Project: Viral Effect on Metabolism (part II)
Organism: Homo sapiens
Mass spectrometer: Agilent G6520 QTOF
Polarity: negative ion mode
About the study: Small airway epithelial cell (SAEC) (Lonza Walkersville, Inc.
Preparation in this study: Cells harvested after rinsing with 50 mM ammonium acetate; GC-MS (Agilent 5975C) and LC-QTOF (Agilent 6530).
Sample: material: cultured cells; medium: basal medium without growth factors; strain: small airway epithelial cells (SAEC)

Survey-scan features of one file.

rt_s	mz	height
1004	96.970	1.1e3
1004	130.993	1.1e3
1005	134.925	1.6e3
1005	196.925	1.1e3
1006	272.087	1.3e3
1007	237.089	1.4e3
1008	234.916	1.5e3
1008	687.054	1.0e3
1008	336.895	1.0e3
1009	317.057	3.7e3
1009	671.081	2.4e3
1009	339.039	9.9e2
1010	655.107	1.5e3
1010	423.273	1.2e3
1012	463.283	1.4e3
1012	132.999	1.2e3
1012	237.091	1.0e3
1013	391.247	1.1e3
1017	230.995	1.0e3
1018	175.162	1.2e3
1020	489.274	1.6e3
1023	285.043	1.9e3
1023	318.261	1.6e3
1023	230.991	1.2e3
1023	384.032	9.9e2
1024	450.317	1.5e3
1024	475.298	1.3e3
1024	325.017	1.2e3
1025	156.949	1.5e3
1026	461.287	1.6e3
1026	253.068	1.1e3
1026	94.981	1.1e3
1027	365.235	1.5e3
1027	209.069	1.5e3
1027	275.106	1.2e3
1027	186.993	1.2e3
1028	134.969	1.0e3
1029	194.906	1.5e3
1030	143.107	1.7e3
1030	297.200	1.2e3
1031	175.163	1.3e3
1031	624.407	1.0e3
1032	275.099	1.3e3
1033	391.250	1.3e3
1033	269.039	1.3e3
1034	365.229	1.5e3
1035	261.071	1.9e3
1035	419.275	1.1e3
1036	304.169	1.1e3
1036	261.124	1.1e3
1036	414.256	1.0e3
1036	236.863	1.0e3
1037	229.048	1.8e3
1037	196.997	1.3e3
1038	463.279	1.4e3
1040	285.084	3.1e3
1040	447.273	3.0e3
1040	448.270	1.4e3
1040	609.352	1.4e3
1040	271.015	1.1e3
1040	205.055	1.1e3
1041	489.274	2.1e3
1042	461.288	1.6e3
1042	188.938	1.5e3
1042	307.077	1.2e3
1042	460.307	1.1e3
1043	303.083	2.4e3
1043	475.302	1.4e3
1044	347.038	1.2e3
1045	583.344	1.4e3
1045	133.000	1.3e3
1045	418.252	1.0e3
1047	286.068	2.3e3
1047	210.914	2.2e3
1047	305.075	1.2e3
1047	326.059	1.2e3
1047	417.270	1.2e3
1047	342.033	1.2e3
1047	419.264	9.9e2
1048	202.053	1.2e3
1049	285.047	2.4e3
1050	304.168	1.4e3
1050	275.107	1.0e3
1051	463.288	1.7e3
1051	318.261	1.6e3
1051	235.182	1.4e3
1052	156.948	1.5e3
1052	132.997	1.4e3
1052	347.211	1.3e3
1053	608.383	1.0e3
1054	365.234	1.6e3
1054	419.275	1.0e3
1055	174.059	1.9e3
1055	253.217	1.2e3
1056	609.350	1.6e3
1056	487.279	1.4e3
1057	325.020	1.2e3
1059	582.369	2.2e3
1060	473.281	2.7e3
1060	292.892	1.1e3
1061	312.979	1.2e3
1062	275.103	1.4e3
1062	152.043	1.0e3
1062	205.050	9.9e2
1063	116.069	1.8e3
1064	336.895	1.4e3
1064	337.234	1.1e3
1064	431.112	1.1e3
1065	196.036	2.4e3
1065	219.018	2.1e3
1065	134.036	1.8e3
1065	417.095	1.1e3
1065	174.017	1.0e3
1066	111.009	3.1e3
1066	294.992	1.4e3
1067	301.013	2.2e3
1067	179.028	1.7e3
1067	129.020	1.6e3
1067	126.055	1.3e3
1067	212.998	1.2e3
1067	423.086	1.1e3
1067	152.046	1.1e3
1068	204.033	3.0e3
1068	234.995	2.0e3
1068	432.265	1.5e3
1068	228.978	1.1e3
1068	444.070	1.1e3
1069	248.026	2.9e3
1070	132.998	1.4e3
1072	156.947	1.4e3
1073	241.217	1.1e3
1074	780.027	1.2e3
1074	620.015	1.0e3
1075	742.065	3.0e3
1075	272.000	2.9e3
1075	175.162	1.2e3
1075	198.956	1.0e3
1076	622.989	1.4e3
1076	654.937	1.2e3
1076	304.173	1.0e3
1077	156.949	1.5e3
1077	463.278	1.5e3
1077	300.003	1.1e3
1078	365.229	1.5e3
1078	273.003	1.2e3
1078	419.272	1.1e3
1079	638.963	2.8e3
1079	285.044	2.1e3
1081	134.968	1.0e3
1083	116.072	1.3e3
1086	364.237	1.8e3
1087	206.965	1.4e3
1089	188.938	1.3e3
1090	473.278	2.2e3
1090	565.321	1.1e3
1091	129.019	2.9e3
1091	304.171	1.2e3
1091	417.271	1.0e3
1092	194.938	2.2e3
1093	599.378	1.7e3
1094	463.284	1.4e3
1095	347.211	1.1e3
1096	325.018	1.1e3
1097	365.229	1.5e3
1097	418.251	1.2e3
1098	423.991	1.1e3
1099	489.273	2.2e3
1099	461.292	1.4e3
1100	609.353	1.6e3
1100	168.989	1.1e3
1100	297.204	1.0e3
1102	176.927	1.1e3
1104	476.335	3.0e3
1104	196.994	1.3e3
1105	263.037	1.6e3
1105	291.214	1.2e3
1106	449.290	3.4e3
1107	209.069	1.6e3
1108	487.280	1.6e3
1108	253.071	1.3e3
1108	275.107	1.0e3
1108	406.247	1.0e3
1109	391.249	1.3e3
1109	359.200	1.1e3
1109	291.098	1.0e3
1110	463.294	1.6e3
1110	461.287	1.5e3
1110	186.986	1.3e3
1110	176.931	1.1e3
1110	608.378	1.1e3
1111	419.274	1.0e3
1113	188.938	1.3e3
1113	134.971	1.2e3
1115	440.949	1.3e3
1116	375.175	1.5e3
1116	132.996	1.1e3
1116	271.080	1.0e3
1117	424.975	1.9e3
1120	478.994	1.4e3
1120	477.332	1.1e3
